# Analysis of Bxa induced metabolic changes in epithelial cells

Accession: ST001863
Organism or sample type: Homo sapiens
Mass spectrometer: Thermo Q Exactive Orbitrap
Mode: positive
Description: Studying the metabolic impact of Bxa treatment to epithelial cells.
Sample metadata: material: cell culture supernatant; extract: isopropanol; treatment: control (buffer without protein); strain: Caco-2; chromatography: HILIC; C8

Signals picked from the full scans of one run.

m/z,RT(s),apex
139.988,381,7.4e4
182.985,381,6.9e4
184.986,381,6.2e4
471.796,381,5.8e4
681.495,381,5.6e4
113.964,381,5.5e4
159.969,381,3.5e4
143.959,381,3.2e4
172.956,381,3.0e4
141.983,381,3.0e4
492.817,381,2.8e4
186.981,381,2.8e4
140.996,381,2.6e4
453.785,381,2.5e4
161.970,381,1.9e4
203.081,382,1.1e5
284.165,382,3.7e4
198.149,382,3.2e4
482.324,382,2.1e4
252.196,383,1.8e4
124.087,383,1.9e5
476.307,383,9.5e4
376.270,383,4.8e4
83.060,383,4.0e4
135.003,383,2.0e4
130.086,384,2.6e4
481.262,384,1.8e4
160.076,384,3.4e4
296.046,384,8.3e4
197.173,384,3.2e4
121.065,384,1.8e4
118.086,385,5.5e4
199.108,385,3.0e4
667.479,385,2.4e4
165.113,385,5.4e4
203.081,386,1.2e5
214.144,386,2.3e4
184.986,386,6.2e4
182.985,386,4.8e4
138.091,386,4.4e4
171.085,387,9.3e4
444.223,387,2.6e4
229.155,387,2.4e4
185.115,387,2.3e4
371.316,387,5.2e4
703.508,387,4.6e4
216.923,387,1.8e4
385.379,388,6.8e4
171.084,388,1.3e5
362.254,388,8.4e4
146.081,388,2.7e4
313.882,388,2.6e4
139.988,388,2.5e4
152.071,389,1.5e5
102.128,389,1.0e5
303.884,389,9.1e4
141.959,389,8.9e4
285.290,389,3.4e4
494.812,389,3.3e4
254.949,389,2.2e4
158.961,389,3.7e4
186.956,389,2.3e4
163.133,389,1.2e5
523.855,389,2.6e4
74.096,390,1.4e5
203.081,390,1.1e5
504.296,390,4.0e4
172.133,390,5.3e4
125.986,391,3.1e4
128.071,391,3.0e4
689.492,391,2.2e4
171.149,391,9.2e4
156.138,392,4.9e4
725.521,392,3.3e4
348.138,392,3.0e4
101.071,392,6.2e4
157.097,392,4.3e4
170.085,392,2.0e4
100.112,393,4.3e4
107.070,393,2.0e4
357.348,393,9.3e4
128.107,393,3.1e4
348.238,393,1.2e5
146.154,394,2.0e4
217.015,394,2.8e4
170.077,394,2.6e4
790.575,395,5.8e4
794.606,395,4.3e4
170.086,395,2.6e4
205.097,395,7.3e4
792.590,395,5.5e4
170.076,395,2.0e4
283.140,396,2.1e4
115.063,396,1.5e5
228.122,396,5.7e4
766.575,396,6.3e4
90.067,396,3.0e4
90.067,397,2.1e4
520.333,397,3.9e4
157.076,398,6.2e4
362.120,398,2.0e4
159.092,398,1.5e5
796.585,398,5.3e4
170.077,398,2.7e4
146.060,398,1.5e5
796.621,399,2.4e4
159.092,399,1.7e5
157.076,399,8.5e4
221.092,399,4.2e4
132.081,399,3.9e4
158.060,399,2.4e4
160.076,399,1.9e4
365.106,399,1.7e5
475.133,399,7.5e4
409.187,399,6.9e4
144.081,399,5.4e4
431.169,399,4.9e4
206.094,399,4.6e4
701.205,399,3.9e4
679.223,399,3.6e4
243.053,399,3.1e4
130.065,399,2.6e4
186.087,400,4.4e4
768.591,400,4.1e4
145.076,400,2.9e4
780.553,400,2.2e4
173.071,400,2.0e4
158.084,400,2.5e4
329.317,400,1.0e5
591.178,400,2.3e4
144.982,401,1.4e5
744.591,401,1.2e5
798.601,401,4.0e4
250.178,401,2.3e4
87.624,401,4.6e4
87.625,401,2.9e4
317.049,401,2.3e4
87.735,401,2.1e4
87.400,401,2.1e4
134.060,402,5.0e4
772.585,402,5.3e4
196.170,402,1.9e5
144.982,402,1.8e5
153.074,402,3.7e4
716.559,402,2.0e4
360.150,403,3.0e4
197.128,403,2.5e4
192.065,403,9.2e4
84.510,403,8.4e4
718.575,403,6.4e4
84.621,403,3.8e4
253.056,403,2.6e4
84.622,403,2.3e4
196.170,404,1.9e5
84.509,404,8.4e4
325.053,404,4.3e4
144.982,404,1.9e5
303.071,404,1.3e5
170.085,404,3.1e4
746.570,405,1.5e5
146.980,405,9.0e4
763.604,405,9.0e4
296.046,405,8.8e4
746.606,405,1.8e5
165.113,405,3.6e4
117.066,405,8.9e4
121.966,405,3.4e4
353.936,405,3.2e4
484.835,405,1.8e4
748.585,406,4.6e4
324.077,406,1.8e4
756.553,406,2.9e4
81.619,406,1.9e4
185.115,406,1.9e4
730.539,406,1.9e4
171.185,407,5.9e4
391.285,407,3.0e4
347.035,407,2.1e4
167.154,407,1.9e4
158.964,407,2.0e4
216.923,407,1.9e4
212.074,407,1.8e4
102.128,407,1.3e5
203.081,407,1.1e5
226.952,407,7.2e4
100.112,407,3.6e4
146.081,407,2.5e4
424.868,407,2.1e4
381.870,407,1.9e4
720.591,408,5.9e4
720.554,408,4.7e4
369.085,408,4.5e4
174.136,408,4.4e4
310.036,408,3.8e4
287.244,408,2.0e4
346.025,409,7.9e4
278.038,409,6.1e4
533.086,409,2.5e4
706.538,409,9.8e4
149.060,409,9.8e4
